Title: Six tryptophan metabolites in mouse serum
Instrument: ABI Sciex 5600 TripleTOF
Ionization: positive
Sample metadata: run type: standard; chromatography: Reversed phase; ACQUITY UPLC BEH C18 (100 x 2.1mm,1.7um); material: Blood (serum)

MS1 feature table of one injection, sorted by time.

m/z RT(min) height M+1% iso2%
82.996 1.98 7.7e1 - -
125.966 1.98 6.8e1 - -
301.077 1.98 5.9e1 - -
245.079 1.98 5.3e1 - -
231.916 1.98 5.2e1 - -
131.929 2.02 5.4e2 - -
258.886 2.02 3.4e2 - -
274.171 2.02 2.7e2 - -
125.986 2.02 2.6e2 - -
313.145 2.02 2.6e2 - -
291.861 2.02 2.4e2 - -
371.203 2.02 2.2e2 - -
114.971 2.02 2.0e2 - -
227.088 2.02 2.0e2 - -
295.852 2.02 1.9e2 - -
296.861 2.02 1.6e2 - -
161.970 2.02 1.5e2 - -
155.068 2.02 1.4e2 - -
139.111 2.02 1.3e2 - -
219.897 2.02 1.2e2 - -
408.785 2.02 1.2e2 - -
299.111 2.02 1.1e2 - -
87.944 2.02 9.3e1 - -
141.935 2.02 9.2e1 - -
177.948 2.02 8.8e1 - -
132.965 2.02 7.6e1 - -
289.129 2.02 7.5e1 - -
184.923 2.02 7.5e1 - -
81.937 2.02 7.5e1 - -
171.063 2.02 7.2e1 - -
73.531 2.02 6.6e1 - -
255.833 2.02 6.1e1 - -
293.855 2.10 1.6e2 - -
171.100 2.10 4.3e1 - -
276.896 2.14 1.1e2 - -
259.891 2.14 1.0e2 - -
256.081 2.14 1.0e2 - -
475.288 2.14 1.0e2 - -
155.002 2.14 8.2e1 - -
185.115 2.14 6.7e1 - -
358.200 2.18 2.1e2 - -
113.058 2.18 1.7e2 - -
371.317 2.18 1.5e2 - -
221.890 2.18 1.5e2 - -
69.015 2.18 1.5e2 - -
293.195 2.18 1.5e2 - -
101.060 2.18 1.3e2 - -
223.911 2.18 1.2e2 - -
69.044 2.18 1.1e2 - -
185.041 2.18 1.1e2 - -
360.207 2.18 1.1e2 - -
95.973 2.18 1.1e2 - -
223.063 2.18 1.0e2 - -
91.054 2.18 9.7e1 - -
124.073 2.18 9.4e1 - -
151.035 2.18 8.3e1 - -
265.859 2.18 6.9e1 - -
367.268 2.22 3.3e2 - -
371.205 2.22 3.1e2 - -
110.960 2.22 2.5e2 - -
393.300 2.22 2.0e2 - -
269.138 2.22 1.9e2 - -
355.070 2.22 1.5e2 - -
288.921 2.22 1.5e2 - -
158.153 2.22 1.4e2 - -
108.960 2.22 1.4e2 - -
169.121 2.22 1.3e2 - -
139.986 2.22 1.2e2 - -
341.093 2.22 1.2e2 - -
121.028 2.22 9.4e1 - -
85.941 2.22 8.5e1 - -
229.104 2.22 6.9e1 - -
136.926 2.22 6.7e1 - -
213.074 2.30 5.6e1 - -
185.928 2.30 5.1e1 - -
371.206 2.38 1.1e2 - -
97.028 2.38 8.9e1 - -
123.044 2.38 8.1e1 - -
286.283 2.38 8.0e1 - -
517.301 2.38 6.9e1 - -
223.064 2.38 6.3e1 - -
121.064 2.38 5.6e1 - -
275.889 2.42 2.9e2 - -
241.105 2.42 2.7e2 - -
177.102 2.42 2.6e2 - -
271.115 2.42 2.4e2 - -
141.069 2.42 2.1e2 - -
294.863 2.42 2.0e2 - -
249.181 2.42 1.8e2 - -
272.880 2.42 1.6e2 - -
275.160 2.42 1.6e2 - -
373.100 2.42 1.6e2 - -
119.086 2.42 1.5e2 - -
203.921 2.42 1.4e2 - -
302.167 2.42 1.4e2 - -
274.170 2.42 1.3e2 - -
127.974 2.42 7.7e1 - -
301.141 2.42 7.6e1 - -
167.105 2.42 7.5e1 - -
453.307 2.46 9.2e1 - -
193.927 2.50 9.4e1 - -
200.096 2.50 5.2e1 - -
142.991 2.50 4.2e1 - -
129.957 2.50 4.0e1 - -
395.265 2.54 2.0e2 - -
483.348 2.54 1.1e2 - -
382.791 2.54 9.9e1 - -
295.854 2.54 8.5e1 - -
255.833 2.54 5.5e1 - -
179.068 2.54 5.3e1 - -
236.939 2.58 3.8e2 - -
285.131 2.58 3.6e2 - -
417.246 2.58 3.1e2 - -
176.985 2.58 2.3e2 - -
344.175 2.58 1.6e2 - -
409.279 2.58 1.5e2 - -
135.945 2.58 1.4e2 - -
201.073 2.58 1.3e2 - -
52.005 2.58 1.2e2 - -
101.964 2.58 1.2e2 - -
374.223 2.58 1.2e2 - -
153.127 2.58 1.2e2 - -
90.948 2.58 8.4e1 - -
114.986 2.58 8.0e1 - -
363.076 2.58 8.0e1 - -
419.315 2.58 7.6e1 - -
165.091 2.58 7.2e1 - -
61.028 2.58 6.5e1 - -
285.883 2.58 6.3e1 - -
53.939 2.58 6.2e1 - -
366.868 2.58 5.4e1 - -
184.886 2.58 5.1e1 - -
178.122 2.58 5.0e1 - -
125.095 2.58 4.2e1 - -
145.929 2.62 3.1e2 - -
68.982 2.62 1.1e2 - -
408.788 2.62 8.7e1 - -
237.863 2.62 7.8e1 - -
118.941 2.62 7.2e1 - -
134.081 2.62 6.3e1 - -
115.939 2.62 5.7e1 - -
145.034 2.62 5.6e1 - -
201.887 2.62 4.7e1 - -
285.279 2.65 4.0e2 - -
59.049 2.65 2.4e2 - -
372.102 2.65 1.9e2 - -
290.890 2.65 8.9e1 - -
177.089 2.65 7.1e1 - -
258.140 2.65 5.9e1 - -
446.122 2.65 5.8e1 - -
164.921 2.65 4.9e1 - -
139.038 2.65 4.6e1 - -
257.248 2.69 5.3e2 - -
146.936 2.69 6.7e1 - -
75.026 2.73 9.5e2 - -
176.931 2.73 3.1e2 - -
161.096 2.73 1.5e2 - -
153.054 2.73 1.4e2 - -
161.011 2.73 1.4e2 - -
221.153 2.73 1.1e2 - -
141.937 2.73 1.1e2 - -
330.845 2.73 1.1e2 - -
445.245 2.73 1.1e2 - -
191.104 2.73 9.4e1 - -
392.817 2.73 8.4e1 - -
228.087 2.73 8.4e1 - -
376.837 2.73 6.9e1 - -
261.149 2.73 5.1e1 - -
189.962 2.77 3.9e2 - -
387.202 2.77 1.1e2 - -
239.161 2.77 8.7e1 - -
151.035 2.77 7.7e1 - -
171.100 2.77 6.9e1 - -
155.971 2.77 5.5e1 - -
87.045 2.77 4.9e1 - -
148.933 2.81 1.8e2 - -
293.196 2.81 1.7e2 - -
186.981 2.81 1.3e2 - -
234.948 2.81 1.3e2 - -
307.083 2.81 9.8e1 - -
360.209 2.81 9.1e1 - -
183.963 2.81 9.1e1 - -
214.114 2.81 6.9e1 - -
241.069 2.81 6.7e1 - -
408.792 2.81 6.5e1 - -
245.896 2.81 5.9e1 - -
130.159 2.81 5.8e1 - -
132.933 2.81 5.6e1 - -
436.342 2.81 4.9e1 - -
97.064 2.81 4.2e1 - -
194.117 2.85 7.1e2 - -
213.922 2.85 5.5e1 - -
234.096 2.89 3.8e2 - -
191.081 2.89 2.3e2 - -
100.956 2.93 1.3e2 - -
209.940 2.93 1.0e2 - -
336.130 2.93 1.0e2 - -
245.100 2.93 8.4e1 - -
144.983 2.93 8.0e1 - -
276.896 2.93 7.6e1 - -
